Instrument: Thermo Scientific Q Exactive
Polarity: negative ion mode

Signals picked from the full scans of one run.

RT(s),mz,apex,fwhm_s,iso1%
63,196.011,3.0e4,2,-
64,142.925,1.4e5,5,-
64,162.934,4.9e4,4,-
64,140.963,3.0e5,2,-
64,161.936,1.8e5,6,-
64,114.934,1.2e5,8,-
64,158.941,8.7e4,5,-
64,204.942,4.5e4,4,-
64,141.928,4.1e4,3,-
65,143.916,1.9e5,5,-
65,156.945,5.0e4,4,-
65,134.895,4.2e4,4,-
66,654.302,3.2e5,4,28
66,626.271,2.3e5,5,-
67,672.150,1.9e5,3,44
67,598.130,1.9e5,3,-
67,534.302,1.4e5,4,-
67,746.167,1.3e5,3,-
67,524.111,1.1e5,3,-
67,375.203,9.1e4,2,-
67,821.187,5.8e4,2,-
68,117.929,2.8e5,8,-
68,484.305,2.4e5,4,-
68,395.244,2.3e5,8,-
68,151.006,2.2e5,6,-
68,242.056,2.0e5,7,-
68,443.248,2.0e5,8,-
68,226.025,1.2e5,6,-
68,243.053,6.0e4,2,-
68,115.921,4.7e4,5,-
68,74.991,2.1e5,7,-
68,483.223,2.0e5,3,-
68,507.085,1.8e5,6,-
68,443.319,1.7e5,7,-
68,418.054,1.5e5,5,-
68,865.502,1.4e5,6,67
68,92.022,1.4e5,5,-
68,93.019,1.2e5,6,-
68,302.169,9.0e4,5,-
68,445.085,8.5e4,5,-
68,285.134,5.0e4,5,-
69,455.191,3.2e5,3,-
69,607.095,2.7e5,5,-
69,404.302,1.4e5,6,-
69,433.140,1.2e5,6,-
69,523.061,8.6e4,3,-
69,656.143,8.3e4,3,-
69,419.229,6.8e4,3,-
70,293.180,3.2e5,3,-
70,507.030,3.1e5,5,30
70,316.075,3.0e5,6,-
70,421.227,2.6e5,5,-
70,389.077,2.4e5,5,-
70,431.032,1.8e5,6,-
70,669.163,1.8e5,3,-
70,581.049,1.8e5,6,-
70,722.599,1.7e5,6,-
70,671.108,1.6e5,5,-
70,543.082,1.5e5,3,-
70,713.574,1.5e5,2,-
70,236.096,1.5e5,10,-
70,361.045,1.4e5,5,-
70,412.192,1.1e5,5,-
70,479.070,1.1e5,3,-
70,428.290,1.1e5,5,-
70,415.288,2.5e5,7,-
70,372.275,1.6e5,4,-
70,299.081,1.5e5,6,-
70,441.303,1.5e5,4,-
70,279.164,1.4e5,4,-
70,352.213,1.4e5,6,-
70,463.095,1.1e5,3,-
70,227.005,1.0e5,3,-
70,150.013,9.0e4,4,-
70,100.737,8.5e4,5,-
71,866.592,2.9e5,5,-
71,655.422,2.6e5,7,-
71,357.015,2.5e5,7,-
71,461.312,1.9e5,5,-
71,653.302,1.7e5,3,-
71,467.244,1.5e5,5,-
71,446.357,1.3e5,6,-
71,455.319,1.2e5,5,-
71,396.278,1.1e5,6,-
71,91.957,1.1e5,5,-
71,400.306,1.1e5,3,-
71,436.291,1.1e5,3,-
71,282.995,1.0e5,6,-
71,433.012,3.3e5,5,-
71,738.508,2.5e5,4,54
71,466.302,2.3e5,6,-
71,762.508,2.1e5,3,-
71,375.025,2.0e5,6,-
71,451.306,1.8e5,7,-
71,376.271,1.8e5,5,-
71,238.941,1.7e5,6,-
71,300.030,1.6e5,5,-
71,685.543,1.6e5,6,63
71,766.539,1.5e5,2,-
71,639.501,1.5e5,3,-
71,764.522,1.2e5,2,-
71,112.015,4.6e4,2,-
72,405.286,2.8e5,4,-
72,339.327,2.1e5,3,-
72,205.160,2.1e5,8,-
72,315.082,1.9e5,6,-
72,239.178,1.8e5,7,-
72,365.342,1.8e5,2,-
72,367.358,1.6e5,4,-
72,410.222,1.4e5,3,-
72,426.291,1.1e5,4,-
72,305.049,9.7e4,3,-
72,321.174,3.2e5,3,-
72,315.058,2.4e5,5,-
72,325.311,1.6e5,3,-
72,215.967,1.3e5,3,-
72,316.079,1.1e5,5,-
73,223.134,2.9e5,15,-
73,658.516,2.5e5,2,-
73,343.286,2.5e5,2,-
73,412.065,2.2e5,5,-
73,358.994,2.1e5,5,-
73,309.280,2.1e5,2,-
73,241.063,2.0e5,7,-
73,297.280,2.0e5,3,-
73,410.800,1.7e5,4,-
73,205.049,1.3e5,8,-
73,249.150,1.3e5,6,-
74,301.006,2.9e5,6,-
74,339.291,2.4e5,4,-
74,377.004,2.1e5,4,-
74,411.334,1.7e5,3,-
74,341.306,1.2e5,2,-
74,330.175,3.1e5,2,-
74,375.035,2.8e5,2,-
74,241.217,2.5e5,3,-
74,253.217,2.4e5,4,-
74,300.200,2.0e5,2,-
74,578.346,1.8e5,3,-
74,313.275,1.5e5,2,-
74,172.106,1.5e5,6,-
74,280.094,1.5e5,11,-
74,433.050,1.5e5,7,-
74,369.301,1.4e5,3,-
74,421.244,7.8e4,8,-
75,136.863,3.1e5,5,-
75,313.239,2.9e5,5,-
75,258.153,2.8e5,4,-
75,265.075,2.4e5,11,-
75,304.159,2.1e5,3,-
75,311.223,2.0e5,3,-
75,295.228,1.7e5,3,-
75,283.192,1.6e5,3,-
75,327.254,1.6e5,3,-
75,363.203,1.5e5,11,-
75,355.285,1.3e5,2,-
75,158.989,1.3e5,14,-
75,320.169,1.3e5,2,-
75,207.139,1.1e5,13,-
75,277.145,1.0e5,5,-
75,329.191,9.8e4,6,-
75,276.128,3.1e5,3,-
75,236.105,3.0e5,5,-
75,309.171,2.8e5,5,-
75,221.155,2.7e5,11,-
75,239.129,2.7e5,11,-
75,255.197,2.6e5,5,-
75,315.181,2.2e5,11,-
75,347.171,2.2e5,9,-
75,271.119,2.1e5,9,-
75,195.139,1.6e5,10,-
75,285.134,1.6e5,9,-
75,257.176,1.4e5,4,-
75,241.181,1.2e5,3,-
75,357.192,1.1e5,7,-
75,181.009,1.1e5,7,-
75,253.123,9.3e4,4,-
76,269.139,3.0e5,13,-
76,275.150,2.8e5,10,-
76,191.093,2.5e5,9,-
76,236.971,2.3e5,12,-
76,229.108,2.0e5,11,-
76,285.207,2.0e5,5,-
76,253.145,2.0e5,13,-
76,180.924,1.9e5,5,-
76,199.134,1.9e5,13,-
76,241.145,1.8e5,10,-
76,231.124,1.8e5,13,-
76,375.203,1.6e5,10,-
76,381.009,1.6e5,7,-
76,257.103,1.5e5,11,-
76,243.160,1.5e5,9,-
76,226.007,1.3e5,16,-
76,373.187,1.3e5,8,-
76,227.165,1.3e5,13,-
76,180.034,1.3e5,14,-
76,351.166,1.3e5,10,-
76,157.871,1.3e5,6,-
76,213.113,1.2e5,14,-
76,365.182,1.2e5,9,-
76,161.936,1.1e5,7,-
76,125.097,1.1e5,13,-
76,359.208,9.6e4,9,-
76,327.218,9.2e4,3,-
76,201.113,3.1e5,11,-
76,454.188,2.9e5,8,-
76,257.140,2.6e5,11,-
76,335.171,2.6e5,9,-
76,349.187,2.5e5,9,-
76,331.176,2.4e5,9,-
76,303.145,2.4e5,9,-
76,145.087,2.2e5,14,-
76,84.028,2.1e5,18,-
76,99.009,2.1e5,15,-
76,315.145,1.9e5,11,-
76,171.958,1.9e5,5,-
76,305.161,1.8e5,11,-
76,220.996,1.7e5,10,-
76,241.108,1.7e5,10,-
76,229.144,1.7e5,11,-
76,247.119,1.7e5,12,-
76,391.198,1.6e5,9,-
76,261.134,1.6e5,12,-
76,287.150,1.5e5,10,-
76,215.129,1.5e5,11,-
76,329.161,1.4e5,10,-
76,406.167,1.4e5,7,-
76,116.044,1.4e5,22,-
76,389.218,1.3e5,7,-
76,405.213,1.3e5,12,-
76,224.024,1.3e5,12,-
76,343.213,1.3e5,3,-
76,110.025,1.2e5,17,-
76,285.171,1.2e5,8,-
76,393.213,1.1e5,7,-
76,345.155,1.1e5,9,-
76,227.093,1.1e5,10,-
76,153.092,9.7e4,11,-
76,203.032,9.7e4,6,-
76,137.991,9.5e4,7,-
77,203.023,3.1e5,17,-
77,202.026,2.8e5,15,-
77,456.182,2.4e5,6,-
77,127.997,2.2e5,14,-
77,117.929,2.1e5,8,-
77,235.119,1.9e5,7,-
77,496.045,1.8e5,9,-
77,128.045,1.5e5,11,-
77,202.029,1.5e5,16,-
77,227.129,1.4e5,13,-
77,157.872,1.4e5,6,-
77,361.182,1.4e5,9,-
77,287.114,1.3e5,9,-
77,103.957,1.3e5,4,-
77,307.140,1.2e5,12,-
77,130.059,1.1e5,19,-
77,255.124,1.0e5,11,-
77,197.082,1.0e5,11,-
77,219.124,1.0e5,6,-
77,114.935,9.3e4,6,-
77,175.098,9.0e4,8,-
77,111.009,9.0e4,14,-
77,156.001,8.7e4,7,-
78,412.192,1.7e5,6,-
78,149.945,1.7e5,5,-
78,126.936,1.1e5,12,-
78,199.061,8.6e4,7,-
78,186.085,8.1e4,8,-
78,143.991,2.6e5,10,-
78,314.946,2.1e5,12,-
78,133.051,2.0e5,8,-
78,122.025,1.6e5,18,-
78,94.972,1.4e5,11,-
78,143.035,1.4e5,11,-
78,144.067,1.3e5,15,-
78,263.013,1.2e5,7,-
78,166.015,1.1e5,16,-
78,387.026,1.1e5,7,-
78,72.993,1.1e5,17,-
78,118.030,1.1e5,14,-
78,139.077,1.0e5,9,-
78,146.046,9.5e4,4,-
79,147.066,2.5e5,11,-
79,114.936,2.2e5,11,-
79,148.907,1.5e5,5,-
79,135.971,1.5e5,14,-
79,130.051,1.5e5,16,-
79,90.028,1.2e5,13,-
79,115.004,1.2e5,10,-
79,169.051,1.1e5,14,-
79,112.015,1.1e5,13,-
79,203.056,1.1e5,7,-
79,130.944,1.0e5,11,-
79,167.852,9.3e4,2,-
79,130.061,8.5e4,19,-
79,153.031,8.2e4,12,-
79,157.994,7.5e4,10,-
79,140.072,7.4e4,6,-
79,219.087,2.8e5,13,-
79,275.114,2.5e5,10,-
79,283.029,2.1e5,11,-
79,178.815,2.0e5,5,-
79,189.077,1.8e5,11,-
79,176.817,1.7e5,4,-
79,235.974,1.4e5,12,-
79,169.850,1.4e5,3,-
79,133.992,1.4e5,7,-
79,161.046,1.3e5,23,-
79,153.982,1.1e5,6,-
79,328.984,1.1e5,5,-
79,239.033,1.1e5,8,-
79,215.010,9.3e4,17,-
79,250.019,8.6e4,7,-
79,128.933,7.6e4,5,-
80,167.020,2.0e5,16,-
80,158.082,1.8e5,13,-
80,249.027,1.7e5,8,-
80,345.016,1.1e5,6,-
80,245.139,1.1e5,13,-
80,155.108,1.1e5,13,-
80,100.934,8.2e4,11,-
80,225.113,7.7e4,8,-
80,172.062,6.7e4,3,-
80,188.101,6.7e4,4,-
80,173.082,3.2e5,15,-
80,187.061,2.7e5,9,-
80,104.021,2.2e5,11,-
80,116.935,1.2e5,13,-
80,136.017,9.8e4,40,-
80,108.046,8.8e4,15,-
80,174.987,8.1e4,10,-
80,100.926,7.5e4,5,-
80,216.088,6.2e4,5,-
81,115.921,2.9e5,11,-
81,144.045,2.9e5,15,-
81,202.091,2.1e5,9,-
81,117.019,1.9e5,28,-
81,163.040,1.1e5,18,-
81,168.067,1.0e5,28,-
81,459.327,9.0e4,3,-
81,275.046,8.8e4,5,-
81,127.015,7.7e4,13,-
82,232.975,9.5e4,13,-
82,169.017,8.4e4,24,-
82,152.035,7.7e4,14,-
82,227.005,7.7e4,3,-
82,865.579,7.5e4,13,-
82,209.155,7.3e4,3,-
82,221.082,6.2e4,5,-
82,92.034,1.1e5,19,-
83,119.947,2.7e5,15,-
83,283.080,2.5e5,16,-
83,172.040,1.4e5,11,-
83,173.995,1.3e5,14,-
83,121.944,9.1e4,10,-
83,76.012,8.6e4,14,-
83,215.165,6.0e4,5,-
83,353.014,1.8e5,6,-
83,278.995,1.7e5,6,-
83,869.610,1.4e5,20,-
83,449.174,1.3e5,6,-
83,172.098,1.2e5,12,-
83,817.579,1.1e5,21,-
83,178.051,1.0e5,13,-
83,842.583,8.9e4,7,-
83,77.015,8.5e4,17,-
83,409.272,8.5e4,4,-
83,469.026,7.9e4,3,-
83,439.283,7.0e4,2,-
84,654.302,1.8e5,14,-
84,409.254,1.6e5,5,-
84,277.016,1.3e5,6,-
84,866.592,1.1e5,16,-
84,355.011,8.8e4,4,-
84,280.992,8.6e4,4,-
84,214.988,6.4e4,13,-
84,215.051,6.2e4,5,-
84,176.837,3.2e5,5,-
84,160.897,1.3e5,9,-
84,183.005,1.2e5,16,-
85,173.843,1.4e5,4,-
85,219.855,1.2e5,23,-
85,182.010,6.3e4,13,-
86,156.866,3.2e5,6,-
86,203.799,2.6e5,5,-
86,151.874,2.1e5,7,-
86,138.890,1.1e5,8,-
86,120.901,1.1e5,12,-
86,162.894,1.1e5,10,-
86,626.271,9.8e4,10,-
86,180.860,8.8e4,7,-
86,139.023,8.5e4,20,-
86,138.056,5.8e4,15,-
86,197.118,5.6e4,5,-
86,195.724,2.1e5,5,-
86,166.833,1.5e5,21,-
86,177.860,8.8e4,6,-
86,261.098,7.1e4,7,-
86,182.930,7.0e4,5,-
87,118.904,2.9e5,12,-
